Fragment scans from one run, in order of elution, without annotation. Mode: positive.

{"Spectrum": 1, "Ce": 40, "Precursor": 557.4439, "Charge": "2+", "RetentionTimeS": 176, "ions": [[81.0706, 41], [95.0858, 46], [112.0283, 167], [131.0015, 119], [149.0120, 165], [223.0484, 100], [245.1586, 63], [323.2247, 99], [341.2355, 260], [359.2458, 66], [378.2881, 999], [378.7900, 212], [415.2731, 45]]}

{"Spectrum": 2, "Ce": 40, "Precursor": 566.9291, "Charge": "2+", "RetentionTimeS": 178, "ions": [[81.0703, 360], [90.0966, 356], [95.0859, 617], [104.1072, 656], [154.3472, 329], [184.0738, 999], [191.0806, 332], [232.2208, 325], [302.0288, 326], [325.9702, 342], [341.3042, 589], [355.1967, 349], [508.2825, 441], [866.3434, 405]]}

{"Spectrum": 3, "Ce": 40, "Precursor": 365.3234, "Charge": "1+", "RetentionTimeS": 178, "ions": [[96.9868, 70], [99.0631, 113], [138.8748, 73], [340.6740, 75], [365.3227, 999]]}

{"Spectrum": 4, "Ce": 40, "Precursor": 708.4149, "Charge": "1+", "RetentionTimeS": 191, "ions": [[88.1126, 999]]}

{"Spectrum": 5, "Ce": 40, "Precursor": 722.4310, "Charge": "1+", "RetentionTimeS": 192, "ions": [[60.0816, 75], [102.1280, 999]]}

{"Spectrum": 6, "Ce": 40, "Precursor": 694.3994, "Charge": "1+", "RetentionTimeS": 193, "ions": [[74.0971, 999]]}

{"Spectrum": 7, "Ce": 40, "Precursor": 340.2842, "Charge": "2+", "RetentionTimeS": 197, "ions": [[57.0707, 92], [58.0660, 723], [62.0609, 66], [81.0704, 245], [84.0812, 119], [95.0858, 64], [102.0916, 188], [123.1168, 324], [140.1431, 77], [212.1646, 53], [258.1694, 283], [283.2627, 325], [340.2840, 999], [397.3025, 63]]}

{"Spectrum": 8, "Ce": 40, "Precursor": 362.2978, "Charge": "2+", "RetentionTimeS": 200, "ions": [[57.0707, 53], [58.0660, 52], [62.0608, 108], [81.0704, 238], [84.0813, 155], [95.0860, 61], [102.0916, 974], [123.1168, 310], [128.1069, 50], [283.2623, 322], [302.1953, 132], [340.3201, 243], [362.2967, 999], [540.4246, 74]]}

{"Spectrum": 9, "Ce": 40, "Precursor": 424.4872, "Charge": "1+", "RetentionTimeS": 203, "ions": [[57.0706, 76], [88.1124, 97], [89.0600, 69], [102.0917, 42], [133.0860, 32], [228.2672, 72], [239.1483, 79], [293.2199, 25], [384.4297, 29], [424.4857, 999]]}

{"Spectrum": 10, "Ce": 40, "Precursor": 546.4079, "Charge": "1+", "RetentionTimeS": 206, "ions": [[88.1125, 999]]}

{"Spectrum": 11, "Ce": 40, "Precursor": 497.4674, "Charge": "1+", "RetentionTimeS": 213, "ions": [[88.1126, 999]]}

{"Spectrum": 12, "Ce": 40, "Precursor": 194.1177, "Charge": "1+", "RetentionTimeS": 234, "ions": [[58.0660, 275], [69.9553, 40], [107.0497, 148], [133.0653, 44], [134.0959, 39], [135.0439, 927], [149.0601, 60], [152.0706, 42], [176.1069, 53], [194.1172, 999]]}

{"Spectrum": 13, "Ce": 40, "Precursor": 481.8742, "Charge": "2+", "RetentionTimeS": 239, "ions": [[81.0705, 232], [84.0813, 186], [95.0861, 67], [102.0916, 255], [123.1169, 238], [140.1433, 137], [145.0494, 131], [202.1070, 236], [258.1693, 48], [283.1749, 44], [283.2629, 270], [340.3205, 256], [481.8723, 999], [541.3456, 117]]}

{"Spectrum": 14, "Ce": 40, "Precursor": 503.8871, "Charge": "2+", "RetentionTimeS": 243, "ions": [[81.0705, 213], [84.0813, 227], [88.1125, 48], [102.0917, 999], [123.1169, 214], [128.1069, 44], [145.0492, 80], [202.1069, 149], [283.2625, 258], [340.3204, 271], [503.8854, 931], [585.3711, 85], [823.6021, 76]]}

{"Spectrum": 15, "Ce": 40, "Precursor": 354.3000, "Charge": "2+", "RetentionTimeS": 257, "ions": [[57.0707, 84], [58.0660, 701], [59.0500, 70], [81.0705, 251], [84.0813, 124], [102.0916, 190], [103.0756, 270], [123.1168, 286], [140.1432, 86], [258.1692, 282], [311.2936, 347], [354.2994, 999], [368.3513, 193], [397.3051, 73]]}

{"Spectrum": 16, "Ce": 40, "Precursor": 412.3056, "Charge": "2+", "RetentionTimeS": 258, "ions": [[58.0659, 64], [81.0706, 251], [84.0812, 158], [88.1126, 85], [99.0446, 82], [102.0918, 264], [123.1170, 307], [145.0491, 333], [202.1069, 452], [283.2619, 309], [340.3200, 279], [402.2112, 114], [412.3048, 999], [540.4235, 62]]}

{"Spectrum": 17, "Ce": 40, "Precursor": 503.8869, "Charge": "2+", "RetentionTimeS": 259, "ions": [[81.0705, 167], [84.0813, 246], [102.0916, 240], [123.1169, 177], [145.0492, 100], [184.1692, 90], [202.1070, 187], [283.2624, 245], [284.1845, 64], [285.1806, 41], [340.3199, 240], [453.8418, 86], [503.8853, 999], [585.3742, 78]]}

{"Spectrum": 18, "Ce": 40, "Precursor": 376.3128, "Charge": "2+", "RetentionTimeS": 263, "ions": [[57.0706, 51], [58.0658, 54], [62.0608, 107], [81.0705, 240], [84.0813, 172], [95.0859, 66], [102.0917, 985], [123.1169, 321], [128.1069, 61], [302.1953, 139], [311.2935, 310], [368.3520, 247], [376.3125, 999], [568.4549, 62]]}

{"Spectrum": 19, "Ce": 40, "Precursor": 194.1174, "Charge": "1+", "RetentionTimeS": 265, "ions": [[58.0659, 202], [69.9558, 36], [80.9417, 32], [107.0493, 177], [124.0755, 37], [135.0439, 774], [148.1115, 44], [149.0594, 37], [152.0701, 43], [176.1069, 33], [194.1171, 999]]}

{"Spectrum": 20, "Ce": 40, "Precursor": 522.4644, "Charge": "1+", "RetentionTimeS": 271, "ions": [[88.1126, 999]]}

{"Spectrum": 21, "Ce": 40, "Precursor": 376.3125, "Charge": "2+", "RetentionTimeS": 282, "ions": [[57.0708, 171], [58.0658, 122], [68.4871, 123], [81.0705, 215], [84.0811, 138], [85.0654, 157], [102.0918, 242], [123.1170, 202], [145.0496, 175], [202.1073, 311], [311.2937, 385], [326.2686, 410], [368.3530, 257], [376.3124, 999]]}

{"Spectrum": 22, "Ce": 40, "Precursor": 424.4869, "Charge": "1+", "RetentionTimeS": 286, "ions": [[57.0706, 44], [60.0818, 17], [71.0862, 35], [88.1124, 58], [89.0600, 26], [102.1400, 16], [133.0855, 25], [168.8950, 16], [228.2680, 41], [235.2885, 17], [238.9522, 15], [239.1487, 49], [424.4860, 999]]}

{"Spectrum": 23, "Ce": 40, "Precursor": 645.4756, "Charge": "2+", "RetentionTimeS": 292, "ions": [[91.0549, 59], [95.0860, 40], [102.0916, 569], [123.1170, 118], [145.0492, 34], [202.1060, 74], [283.2627, 129], [284.1845, 40], [284.2684, 28], [285.1812, 37], [340.3199, 186], [645.4767, 999], [868.5505, 36], [1106.7618, 37]]}

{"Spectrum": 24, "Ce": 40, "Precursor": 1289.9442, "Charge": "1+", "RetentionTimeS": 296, "ions": [[99.0448, 17], [102.0917, 373], [123.1168, 67], [128.1068, 35], [145.0493, 49], [202.1068, 75], [283.2623, 140], [340.3205, 142], [385.2711, 18], [467.3496, 18], [623.5037, 20], [705.5844, 19], [750.5311, 20], [1289.9429, 999]]}

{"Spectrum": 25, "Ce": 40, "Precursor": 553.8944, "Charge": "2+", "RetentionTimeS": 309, "ions": [[81.0706, 154], [84.0814, 226], [99.0445, 73], [101.0239, 58], [102.0916, 330], [123.1171, 184], [145.0493, 391], [202.1071, 670], [283.2626, 253], [284.1849, 41], [340.3206, 315], [553.8942, 999], [685.3923, 73], [823.6028, 78]]}

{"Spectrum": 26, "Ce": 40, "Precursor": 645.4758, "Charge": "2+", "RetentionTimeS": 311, "ions": [[95.0858, 30], [102.0917, 244], [123.1168, 178], [128.1069, 37], [145.0494, 88], [184.1698, 92], [202.1073, 174], [283.2628, 225], [284.1853, 66], [285.1808, 63], [340.3201, 271], [494.8810, 71], [645.4758, 999], [868.5518, 53]]}

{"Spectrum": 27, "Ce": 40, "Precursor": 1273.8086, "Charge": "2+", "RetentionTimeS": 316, "ions": [[184.0731, 999], [198.0883, 135], [502.3284, 457], [550.3278, 785], [551.3279, 207], [647.5052, 110], [830.5629, 156], [951.0533, 150], [1110.1855, 135], [1133.6821, 157], [1134.1879, 287], [1997.2966, 148], [1998.2645, 245], [2046.2723, 124]]}

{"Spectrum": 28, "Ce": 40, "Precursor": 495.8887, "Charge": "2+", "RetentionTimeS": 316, "ions": [[81.0705, 283], [84.0814, 252], [95.0859, 62], [102.0917, 247], [123.1169, 284], [140.1430, 132], [145.0496, 137], [202.1071, 252], [283.1758, 40], [311.2942, 260], [341.2415, 42], [368.3515, 302], [495.8882, 999], [541.3489, 113]]}

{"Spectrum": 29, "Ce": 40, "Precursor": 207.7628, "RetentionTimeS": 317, "ions": [[63.4091, 762], [84.3633, 816], [152.9205, 855], [157.4004, 870], [158.2649, 777], [198.9091, 999]]}

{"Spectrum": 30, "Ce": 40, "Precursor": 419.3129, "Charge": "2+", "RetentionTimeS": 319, "ions": [[81.0705, 320], [84.0814, 174], [99.0442, 162], [102.0916, 309], [115.0390, 113], [123.1168, 330], [149.0232, 130], [159.0647, 276], [216.1227, 416], [283.2622, 409], [312.2524, 338], [340.3198, 275], [416.2277, 109], [419.3121, 999]]}

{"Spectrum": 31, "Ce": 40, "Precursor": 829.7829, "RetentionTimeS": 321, "ions": [[60.0816, 47], [86.0969, 251], [98.9845, 41], [124.9998, 182], [184.0730, 999]]}

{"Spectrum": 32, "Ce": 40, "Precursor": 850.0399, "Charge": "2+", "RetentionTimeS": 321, "ions": [[124.9996, 415], [163.0152, 139], [184.0730, 999], [198.9666, 121], [367.1938, 167], [502.3284, 383], [550.3276, 341], [621.4872, 566], [647.5059, 154], [685.9245, 119], [709.4336, 131], [709.9288, 197], [850.0323, 398], [1196.7467, 135]]}

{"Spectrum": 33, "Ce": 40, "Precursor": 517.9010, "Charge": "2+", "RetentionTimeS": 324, "ions": [[81.0705, 182], [84.0813, 231], [102.0916, 999], [103.0953, 43], [123.1167, 185], [128.1071, 54], [145.0494, 82], [202.1076, 145], [311.2931, 285], [368.3503, 240], [517.9012, 647], [585.3732, 59], [851.6271, 85]]}

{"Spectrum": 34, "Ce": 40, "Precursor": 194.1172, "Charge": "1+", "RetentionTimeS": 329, "ions": [[58.0659, 220], [107.0496, 136], [135.0440, 944], [148.1127, 76], [149.0596, 50], [152.0710, 83], [176.1072, 72], [194.1171, 999]]}

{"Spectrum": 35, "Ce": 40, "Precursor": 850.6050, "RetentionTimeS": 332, "ions": [[60.0816, 48], [86.0969, 261], [124.9998, 201], [184.0730, 999], [792.5508, 79]]}

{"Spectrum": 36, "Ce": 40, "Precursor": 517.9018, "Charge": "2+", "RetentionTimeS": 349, "ions": [[81.0704, 151], [84.0813, 217], [95.0861, 44], [102.0916, 222], [123.1168, 168], [145.0493, 100], [184.1694, 83], [202.1067, 232], [284.1855, 66], [311.2933, 202], [368.3517, 231], [467.8604, 70], [517.9011, 999], [585.3735, 65]]}

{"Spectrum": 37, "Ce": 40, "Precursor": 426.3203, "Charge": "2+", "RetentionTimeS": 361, "ions": [[68.8318, 129], [68.8353, 116], [81.0704, 261], [84.0814, 222], [88.1126, 139], [102.0913, 340], [123.1170, 208], [145.0498, 237], [202.1070, 418], [311.2936, 484], [326.2681, 999], [326.7701, 214], [368.3522, 111], [426.3199, 279]]}

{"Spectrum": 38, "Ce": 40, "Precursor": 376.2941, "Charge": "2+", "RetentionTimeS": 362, "ions": [[57.0706, 84], [58.0659, 59], [60.0815, 58], [73.0291, 377], [81.0704, 325], [84.0813, 186], [102.0915, 240], [123.1167, 391], [130.0861, 901], [283.2622, 357], [330.1904, 83], [340.3205, 303], [376.2943, 999], [540.4255, 138]]}

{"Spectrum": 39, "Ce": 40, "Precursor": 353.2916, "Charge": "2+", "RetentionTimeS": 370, "ions": [[58.0661, 105], [81.0706, 126], [84.0814, 122], [102.0919, 171], [123.1167, 118], [140.1426, 96], [145.0497, 148], [202.1070, 346], [283.2627, 289], [312.2526, 999], [312.7559, 234], [340.3215, 66], [341.2419, 58], [494.1034, 56]]}

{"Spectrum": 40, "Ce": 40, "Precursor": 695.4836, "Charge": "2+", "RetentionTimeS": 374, "ions": [[99.0444, 41], [101.0235, 35], [102.0917, 188], [123.1166, 145], [145.0495, 264], [202.1069, 435], [228.1225, 44], [283.2624, 192], [284.1855, 52], [340.3197, 248], [595.4351, 32], [695.4836, 999], [968.5600, 42], [1106.7740, 37]]}

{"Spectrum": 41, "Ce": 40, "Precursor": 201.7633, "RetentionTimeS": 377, "ions": [[59.4698, 425], [61.3785, 389], [64.9809, 402], [66.6450, 443], [86.0967, 482], [96.5877, 999], [105.6912, 391], [139.4681, 374]]}

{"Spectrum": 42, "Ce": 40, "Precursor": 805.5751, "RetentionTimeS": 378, "ions": [[86.0352, 797], [220.0285, 822], [402.9638, 937], [455.9024, 999], [611.0576, 954]]}

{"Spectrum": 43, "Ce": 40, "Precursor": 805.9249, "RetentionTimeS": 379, "ions": [[60.0816, 49], [86.0970, 257], [124.9998, 196], [184.0730, 999]]}

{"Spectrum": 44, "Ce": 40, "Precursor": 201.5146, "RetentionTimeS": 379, "ions": [[51.5134, 816], [60.9293, 824], [105.6660, 999], [124.5749, 887], [165.5480, 885]]}

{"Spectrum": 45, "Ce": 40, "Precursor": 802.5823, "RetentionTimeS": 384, "ions": [[60.0816, 47], [86.0970, 276], [98.9844, 47], [124.9998, 198], [184.0731, 999], [661.5162, 94]]}

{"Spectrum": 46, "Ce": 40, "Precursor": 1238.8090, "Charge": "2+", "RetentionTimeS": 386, "ions": [[184.0731, 393], [217.9370, 47], [478.3280, 183], [550.3259, 290], [551.3318, 128], [806.5725, 45], [927.5679, 43], [1110.1841, 87], [1110.6843, 81], [1120.7065, 46], [1238.8073, 999], [1806.5608, 43], [1926.2855, 122], [1927.2719, 73]]}

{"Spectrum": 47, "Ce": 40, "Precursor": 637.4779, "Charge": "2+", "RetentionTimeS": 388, "ions": [[95.0859, 60], [102.0919, 175], [102.0980, 42], [123.1167, 197], [140.1434, 102], [145.0495, 120], [202.1069, 287], [311.2930, 175], [312.7143, 97], [341.2432, 72], [368.3498, 179], [495.3419, 114], [508.8944, 43], [637.4763, 999]]}

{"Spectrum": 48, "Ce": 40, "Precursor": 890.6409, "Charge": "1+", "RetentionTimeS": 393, "ions": [[86.0969, 324], [98.9846, 46], [124.9998, 214], [184.0730, 999], [832.5826, 121]]}

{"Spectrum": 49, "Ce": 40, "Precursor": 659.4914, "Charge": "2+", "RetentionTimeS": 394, "ions": [[95.0860, 33], [102.0917, 655], [123.1169, 140], [128.1071, 38], [145.0492, 65], [202.1069, 142], [284.1860, 42], [311.2936, 178], [368.3510, 228], [369.3558, 32], [659.4913, 999], [868.5436, 65], [1134.8062, 43], [1135.8115, 27]]}

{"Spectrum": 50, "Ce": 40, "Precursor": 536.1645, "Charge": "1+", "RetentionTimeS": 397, "ions": [[73.0475, 321], [91.0578, 417], [149.0445, 278], [167.0551, 319], [225.0420, 136], [239.0947, 62], [266.9985, 147], [281.0502, 213], [283.0302, 186], [299.0608, 999], [344.9754, 222], [359.0285, 85], [415.0352, 208], [503.1045, 94]]}

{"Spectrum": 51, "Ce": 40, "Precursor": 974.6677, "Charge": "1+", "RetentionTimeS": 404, "ions": [[88.1126, 999], [627.5328, 46]]}

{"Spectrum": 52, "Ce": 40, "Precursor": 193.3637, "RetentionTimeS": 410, "ions": [[59.2349, 916], [95.6965, 976], [182.2404, 999], [187.3096, 991]]}

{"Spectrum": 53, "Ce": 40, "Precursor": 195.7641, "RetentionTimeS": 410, "ions": [[55.4596, 170], [57.2979, 183], [66.8293, 175], [67.6631, 166], [68.3485, 999], [117.0017, 170], [169.3852, 203]]}

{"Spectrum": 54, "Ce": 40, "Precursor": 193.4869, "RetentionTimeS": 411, "ions": [[59.0500, 559], [60.9117, 624], [69.9876, 954], [109.9046, 656], [135.0442, 999]]}

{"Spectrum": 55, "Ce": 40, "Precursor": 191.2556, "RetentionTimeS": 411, "ions": [[52.5060, 287], [53.5621, 303], [72.1709, 292], [73.7354, 283], [105.9638, 457], [112.7758, 286], [126.7165, 302], [128.0691, 370], [128.2161, 274], [132.3149, 270], [149.0233, 999], [149.3917, 336], [187.6019, 288]]}

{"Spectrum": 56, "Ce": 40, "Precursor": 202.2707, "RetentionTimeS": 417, "ions": [[67.8615, 773], [70.4192, 882], [76.8151, 750], [101.9388, 833], [148.2600, 818], [161.9876, 802], [196.2443, 999]]}

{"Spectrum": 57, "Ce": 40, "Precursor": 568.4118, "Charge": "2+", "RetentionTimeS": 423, "ions": [[81.0704, 373], [84.0813, 329], [95.0859, 172], [99.0445, 174], [102.0554, 250], [102.0917, 530], [123.1170, 338], [145.0491, 453], [184.0730, 326], [202.1073, 933], [311.2939, 282], [368.3513, 292], [369.3520, 177], [568.4112, 999]]}

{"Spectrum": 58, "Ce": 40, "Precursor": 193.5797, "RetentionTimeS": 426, "ions": [[53.7825, 186], [55.6799, 203], [58.0660, 268], [74.3331, 191], [80.5492, 176], [109.7016, 182], [135.0438, 999], [155.4974, 199], [157.7865, 205]]}

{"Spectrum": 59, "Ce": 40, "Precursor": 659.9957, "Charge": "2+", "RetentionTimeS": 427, "ions": [[95.0861, 45], [102.0916, 254], [123.1169, 127], [145.0496, 158], [202.1071, 308], [284.1849, 52], [285.1816, 63], [311.2941, 205], [312.2979, 52], [368.3518, 218], [369.3550, 58], [509.3978, 43], [659.9930, 999], [868.5513, 55]]}

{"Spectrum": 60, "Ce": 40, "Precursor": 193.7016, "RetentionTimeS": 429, "ions": [[58.0660, 276], [107.0493, 138], [135.0438, 999], [145.1535, 139], [172.1664, 138]]}

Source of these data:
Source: Mus musculus
MS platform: Thermo Q Exactive Plus Orbitrap
Study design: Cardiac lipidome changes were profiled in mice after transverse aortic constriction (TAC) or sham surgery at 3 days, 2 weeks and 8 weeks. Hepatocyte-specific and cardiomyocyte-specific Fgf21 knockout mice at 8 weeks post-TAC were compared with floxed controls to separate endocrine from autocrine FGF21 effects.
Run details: method: positive ion mode, reversed phase C18; treatment: sham surgery (control); material: heart; time: 3 days post-surgery; genotype: Fgf21 floxed control (wild type)
Project: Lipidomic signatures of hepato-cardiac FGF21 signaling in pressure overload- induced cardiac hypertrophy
